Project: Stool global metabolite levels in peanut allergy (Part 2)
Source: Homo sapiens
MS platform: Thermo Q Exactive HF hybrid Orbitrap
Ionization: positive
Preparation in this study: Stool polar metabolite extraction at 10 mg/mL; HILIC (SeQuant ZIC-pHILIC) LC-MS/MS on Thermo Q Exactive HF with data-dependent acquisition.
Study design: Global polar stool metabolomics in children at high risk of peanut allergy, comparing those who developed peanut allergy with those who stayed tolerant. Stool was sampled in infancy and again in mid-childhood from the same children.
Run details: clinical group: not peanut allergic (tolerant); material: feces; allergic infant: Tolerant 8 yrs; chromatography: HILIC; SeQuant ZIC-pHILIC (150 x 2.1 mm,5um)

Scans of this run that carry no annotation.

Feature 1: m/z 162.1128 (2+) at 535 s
58.066 20
59.074 9
90.056 1
114.092 2
116.097 1
116.107 1
162.113 100

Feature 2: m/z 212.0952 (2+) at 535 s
58.066 4
59.050 1
72.082 3
80.050 1
87.045 7
88.076 1
90.092 3
108.045 8
112.040 1
123.011 3
126.055 10
168.069 1
194.081 2
212.095 100

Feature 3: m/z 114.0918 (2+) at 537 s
55.055 1
67.055 1
68.050 4
69.071 3
70.697 1
76.211 1
76.235 1
76.240 1
77.891 1
79.055 6
79.707 1
80.050 1
81.058 7
83.050 2
83.292 1
83.325 1
83.330 1
83.343 1
87.247 1
91.415 1
91.422 1
91.452 1
94.066 1
96.081 12
96.225 1
107.877 1
114.092 100
131.856 1

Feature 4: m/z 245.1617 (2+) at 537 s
60.056 3
70.066 28
71.050 4
72.081 3
84.081 9
88.076 1
112.087 3
113.071 3
115.087 4
116.071 4
128.071 1
158.093 9
175.119 9
181.133 4
185.129 6
186.113 11
199.144 11
227.151 2
228.134 12
245.162 100

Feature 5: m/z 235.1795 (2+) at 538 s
58.066 5
86.097 100
235.181 49

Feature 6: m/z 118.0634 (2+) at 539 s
55.055 15
72.082 100

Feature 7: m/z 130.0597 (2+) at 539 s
84.081 100

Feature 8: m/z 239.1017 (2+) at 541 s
77.058 1
77.091 1
80.050 2
81.058 4
82.066 1
87.045 1
93.058 5
94.066 1
96.223 1
108.069 5
109.076 4
119.061 1
121.076 1
121.089 1
125.047 4
132.069 1
133.077 1
135.092 2
146.084 1
147.092 6
153.066 1
153.673 1
162.022 1
175.087 2
193.098 3
221.093 4
222.076 1
239.103 100

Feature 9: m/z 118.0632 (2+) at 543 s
55.055 15
72.082 100

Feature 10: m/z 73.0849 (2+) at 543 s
55.055 8
56.059 100
57.058 6
58.062 18
73.085 66

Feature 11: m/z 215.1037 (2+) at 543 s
68.050 6
80.050 100
94.066 18
123.056 12
136.076 13
154.087 12
172.097 69
198.077 6
215.103 75

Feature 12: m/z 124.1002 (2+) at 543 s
59.069 18
77.092 100

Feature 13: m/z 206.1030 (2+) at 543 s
56.050 13
58.066 6
68.050 8
84.045 31
85.029 5
96.081 29
124.076 10
132.045 8
142.086 29
160.097 54
170.081 58
178.050 7
188.092 21
189.074 4
206.103 100

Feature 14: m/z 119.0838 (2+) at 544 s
55.055 5
56.058 16
72.082 30
73.085 100

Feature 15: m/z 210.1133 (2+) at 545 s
80.050 2
87.045 18
106.066 6
109.053 5
124.076 33
210.113 100

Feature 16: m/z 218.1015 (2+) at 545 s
56.050 5
71.050 15
84.045 59
84.081 32
85.085 25
102.055 24
129.102 19
130.050 100
130.088 6
130.106 27
131.090 8
147.113 8
148.061 83
148.116 12
154.086 12
155.126 7
172.097 22
182.137 6
200.090 10
200.148 8
201.132 4
218.103 51

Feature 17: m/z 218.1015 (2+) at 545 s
56.050 8
71.050 17
84.045 64
84.081 37
85.085 30
102.055 22
129.102 22
130.050 100
130.087 5
130.106 28
131.090 7
147.113 7
148.061 84
148.116 12
154.086 10
155.126 6
172.097 22
182.138 6
200.091 10
200.147 6
218.102 45

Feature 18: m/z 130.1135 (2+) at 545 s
84.081 100

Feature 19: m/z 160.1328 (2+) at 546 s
81.058 7
96.081 10
114.092 100

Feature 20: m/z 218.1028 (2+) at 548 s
56.050 4
71.050 12
84.045 59
84.081 23
85.085 20
102.055 22
129.103 13
130.050 100
130.106 18
131.090 5
147.113 5
148.061 79
148.117 7
155.126 4
172.097 13
200.089 5
200.147 4
218.103 33

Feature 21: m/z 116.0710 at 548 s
70.066 100
116.071 28

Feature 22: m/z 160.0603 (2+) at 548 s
81.058 6
96.081 11
114.092 100

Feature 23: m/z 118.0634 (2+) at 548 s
55.055 14
72.082 100

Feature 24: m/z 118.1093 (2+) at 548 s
55.055 12
72.082 100

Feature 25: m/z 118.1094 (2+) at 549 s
55.055 15
72.082 100

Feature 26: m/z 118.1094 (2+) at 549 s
55.055 14
72.082 100

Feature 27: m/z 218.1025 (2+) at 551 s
56.050 5
71.050 15
84.045 62
84.081 19
85.085 17
102.056 21
129.102 10
130.050 100
130.106 14
131.090 4
147.113 5
148.061 81
148.117 6
172.097 15
218.102 26

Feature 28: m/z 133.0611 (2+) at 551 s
60.267 7
61.012 12
64.414 9
69.166 6
72.045 15
73.041 27
73.077 9
76.234 14
76.264 8
76.286 14
76.304 7
77.941 9
79.690 12
79.713 14
79.718 10
83.351 11
83.356 9
83.376 11
83.381 24
86.097 11
87.027 26
87.101 89
87.302 12
90.056 97
96.220 8
107.876 7
115.050 100
145.711 7

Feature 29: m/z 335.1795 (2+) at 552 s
55.055 10
72.082 57
84.045 32
102.056 8
118.087 53
130.050 58
148.061 40
200.092 11
218.102 100

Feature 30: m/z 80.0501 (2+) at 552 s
53.040 2
80.050 100

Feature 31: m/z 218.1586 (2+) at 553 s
56.050 4
71.050 14
84.045 60
84.081 18
85.085 17
102.055 22
129.103 10
130.050 100
130.106 14
131.090 4
147.113 4
148.060 80
148.116 7
155.127 5
172.097 11
218.158 25

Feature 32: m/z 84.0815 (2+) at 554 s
55.055 1
56.050 18
67.055 1
84.081 100
86.362 1
87.977 1

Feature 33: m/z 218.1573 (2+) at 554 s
56.050 5
71.050 13
84.045 63
84.082 22
85.085 16
102.056 23
129.102 12
130.050 100
130.106 15
148.061 83
148.117 7
155.126 5
172.097 11
218.158 30

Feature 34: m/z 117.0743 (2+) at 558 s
70.066 29
71.069 100
117.075 38

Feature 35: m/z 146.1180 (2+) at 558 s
55.055 24
59.050 6
83.050 6
84.081 13
101.060 33
128.107 12
146.118 100

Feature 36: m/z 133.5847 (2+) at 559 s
59.049 7
70.066 11
73.064 19
76.406 4
76.412 7
76.418 5
79.828 4
79.846 4
80.050 7
81.058 21
83.467 4
83.518 6
83.554 4
87.080 7
87.449 5
91.658 5
93.058 23
96.185 6
101.056 5
108.069 35
109.076 48
110.582 7
112.573 13
119.060 6
125.047 21
130.098 13
133.584 100
135.092 7

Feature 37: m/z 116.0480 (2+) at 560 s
70.066 100

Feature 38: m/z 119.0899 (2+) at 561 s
55.055 6
56.059 18
71.069 4
72.082 31
73.085 100

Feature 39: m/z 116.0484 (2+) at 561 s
70.066 100

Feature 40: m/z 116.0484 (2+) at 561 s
70.066 100

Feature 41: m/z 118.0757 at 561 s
55.055 15
70.066 4
72.082 100

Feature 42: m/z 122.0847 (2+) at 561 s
75.076 100
122.085 33

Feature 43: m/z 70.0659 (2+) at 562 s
68.050 2
70.066 100

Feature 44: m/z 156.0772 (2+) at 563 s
68.050 6
110.072 100
156.077 62

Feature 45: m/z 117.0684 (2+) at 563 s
70.066 27
71.069 100

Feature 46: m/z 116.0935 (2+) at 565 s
70.066 100

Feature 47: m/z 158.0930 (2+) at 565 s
68.050 2
70.066 37
71.069 7
85.077 2
112.087 24
116.071 5
117.075 9
141.066 2
158.093 100

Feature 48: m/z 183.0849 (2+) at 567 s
91.055 13
92.058 37
95.050 7
96.053 15
119.050 4
120.053 22
123.044 8
124.048 25
136.076 12
137.079 100
148.047 16
166.058 85
183.084 11

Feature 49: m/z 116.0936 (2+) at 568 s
70.066 100

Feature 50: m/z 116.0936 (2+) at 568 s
70.066 100

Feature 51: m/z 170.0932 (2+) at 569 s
68.050 3
83.061 3
95.061 13
96.069 40
97.077 9
109.076 24
125.071 3
126.103 16
153.074 2
170.093 100
